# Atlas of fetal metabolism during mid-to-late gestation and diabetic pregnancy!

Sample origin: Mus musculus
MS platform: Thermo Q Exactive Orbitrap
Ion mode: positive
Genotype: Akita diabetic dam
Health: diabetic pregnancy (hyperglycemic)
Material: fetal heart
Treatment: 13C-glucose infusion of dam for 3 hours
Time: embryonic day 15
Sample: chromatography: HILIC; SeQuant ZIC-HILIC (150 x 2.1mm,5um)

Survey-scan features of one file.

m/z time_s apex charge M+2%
84.396 93 3.4e5 - -
81.394 93 3.3e5 - -
464.197 93 3.1e5 - -
282.279 96 1.1e9 1 2
563.551 96 6.8e8 1 -
280.264 96 2.2e8 1 3
561.536 96 7.3e7 1 -
299.306 96 4.7e7 1 2
284.295 96 4.0e7 1 2
537.536 96 2.3e7 1 5
297.290 96 1.7e7 1 -
256.264 96 1.5e7 1 -
298.274 96 1.1e7 1 -
296.258 96 1.1e7 1 -
265.253 96 5.8e6 1 -
703.576 96 2.8e6 1 -
788.617 96 2.3e6 1 17
70.569 96 2.0e6 - -
563.203 96 1.8e6 1 -
247.242 96 1.6e6 1 -
404.220 96 1.5e6 1 37
140.886 96 1.5e6 - -
387.193 96 1.3e6 1 -
535.521 96 1.3e6 1 -
466.176 96 1.1e6 - -
270.243 96 1.0e6 - -
301.321 96 9.1e5 - -
341.316 96 8.5e5 - -
261.221 96 8.4e5 - -
308.295 96 6.0e5 - -
72.044 96 5.9e5 - -
70.065 96 5.3e5 - -
70.820 96 4.8e5 - -
334.251 96 4.8e5 - -
118.065 96 4.4e5 - -
916.561 96 4.0e5 - -
589.566 96 3.9e5 - -
128.107 96 3.7e5 - -
744.555 96 3.5e5 - -
71.085 96 3.5e5 - -
358.368 96 3.4e5 - -
279.159 96 3.1e5 - -
278.248 99 2.8e7 1 5
404.207 99 1.4e7 1 4
263.237 99 6.2e6 1 7
387.180 99 4.4e6 1 -
559.521 99 4.0e6 1 -
282.215 99 2.4e6 - -
280.317 99 1.5e6 - -
403.175 99 1.4e6 - -
243.183 99 1.4e6 - -
310.238 99 1.2e6 - -
579.546 99 1.2e6 - -
509.504 99 1.1e6 - -
295.274 99 1.1e6 - -
563.377 99 1.1e6 - -
390.321 99 8.7e5 - -
156.138 99 8.1e5 - -
316.212 99 7.9e5 - -
184.170 99 6.7e5 - -
701.559 99 5.7e5 - -
357.239 99 5.6e5 - -
267.123 99 5.5e5 - -
226.217 99 5.1e5 - -
196.170 99 4.7e5 - -
577.568 99 4.5e5 - -
297.242 99 4.3e5 - -
296.295 99 4.3e5 - -
280.201 99 4.0e5 - -
577.532 99 3.4e5 - -
135.117 99 3.1e5 - -
294.243 101 3.3e6 1 -
420.202 101 2.3e6 1 -
316.285 101 2.3e6 - -
219.187 101 2.2e6 - -
283.118 101 1.9e6 - -
401.160 101 1.2e6 - -
228.232 101 9.1e5 - -
481.473 101 7.5e5 - -
91.287 101 7.1e5 - -
200.201 101 6.7e5 - -
325.321 101 6.6e5 - -
281.899 101 6.4e5 - -
212.201 101 6.1e5 - -
540.554 101 5.8e5 - -
373.295 101 4.1e5 - -
444.333 101 3.6e5 - -
442.338 101 3.3e5 - -
288.290 104 6.1e6 1 -
419.170 104 3.8e6 1 -
282.292 104 3.4e6 1 -
282.156 104 2.9e6 2 -
282.344 104 2.4e6 1 -
282.234 104 2.0e6 - -
316.321 104 1.9e6 - -
314.269 104 1.8e6 - -
436.197 104 1.7e6 1 -
282.305 104 1.4e6 - -
312.253 104 1.3e6 - -
320.256 104 1.2e6 - -
280.277 104 1.0e6 - -
282.210 104 1.0e6 - -
251.186 104 9.8e5 - -
280.209 104 9.7e5 - -
564.400 104 8.7e5 - -
276.233 104 7.8e5 - -
563.465 104 7.8e5 - -
292.227 104 6.6e5 - -
71.085 104 6.6e5 - -
384.296 104 6.3e5 - -
326.253 104 6.2e5 - -
482.325 104 5.7e5 - -
502.295 104 5.6e5 - -
360.293 104 5.4e5 - -
91.288 104 5.4e5 - -
203.139 104 5.2e5 - -
324.238 104 5.1e5 - -
280.329 104 4.7e5 - -
298.265 104 4.4e5 - -
551.552 104 4.1e5 - -
330.337 104 3.9e5 - -
142.123 104 3.9e5 - -
281.903 104 3.8e5 - -
272.186 104 3.6e5 - -
182.154 104 3.4e5 - -
526.292 104 3.3e5 - -
511.519 104 3.2e5 - -
81.070 104 2.3e5 - -
496.340 107 6.1e6 1 -
282.225 107 5.1e6 1 -
258.279 107 3.0e6 1 -
524.372 107 2.9e6 1 -
163.133 107 2.7e6 - -
282.249 107 1.8e6 - -
282.314 107 1.3e6 - -
522.356 107 1.3e6 - -
544.340 107 1.0e6 1 -
520.340 107 9.7e5 1 -
325.249 107 8.7e5 - -
400.342 107 8.1e5 - -
180.159 107 7.8e5 - -
300.290 107 7.4e5 - -
563.649 107 7.1e5 - -
323.306 107 6.0e5 - -
212.165 107 6.0e5 - -
186.149 107 5.9e5 - -
309.227 107 5.7e5 - -
109.102 107 4.8e5 - -
371.327 107 4.1e5 - -
318.240 107 3.9e5 - -
243.685 107 3.2e5 - -
230.248 110 6.2e6 1 -
282.244 110 1.5e6 - -
193.144 110 7.6e5 - -
563.638 110 5.9e5 - -
244.191 110 5.0e5 - -
155.107 110 4.7e5 - -
313.321 110 4.6e5 - -
242.175 110 2.9e5 - -
172.133 113 6.5e6 1 -
241.191 113 2.2e6 - -
300.201 113 1.4e6 - -
343.296 113 1.0e6 - -
301.285 113 6.5e5 - -
221.170 113 5.9e5 - -
344.228 113 5.1e5 - -
210.170 113 2.6e5 - -
192.188 116 1.5e6 - -
285.289 116 1.5e6 - -
158.118 116 1.1e6 - -
229.191 116 9.4e5 - -
190.144 116 8.5e5 - -
290.196 116 6.1e5 - -
215.176 116 5.7e5 - -
152.128 116 5.6e5 - -
905.595 116 2.3e5 - -
121.102 116 2.0e5 - -
230.140 116 1.8e5 - -
192.160 119 2.0e8 1 -
201.160 119 6.0e7 1 -
184.134 119 4.7e6 - -
256.131 119 3.3e6 - -
223.142 119 2.1e6 - -
174.149 119 2.0e6 1 -
256.175 119 1.5e6 - -
603.342 119 9.9e5 - -
202.144 119 4.2e5 - -
218.139 119 2.4e5 - -
244.154 119 1.8e5 - -
247.167 121 1.1e6 - -
187.144 121 8.3e5 - -
302.246 121 2.8e5 - -
192.088 121 2.5e5 - -
585.533 121 1.9e5 - -
124.087 121 1.8e5 - -
304.261 124 2.1e6 1 -
171.113 124 1.9e6 1 -
114.092 124 5.2e5 - -
198.053 131 5.8e6 1 -
181.026 131 3.5e6 1 -
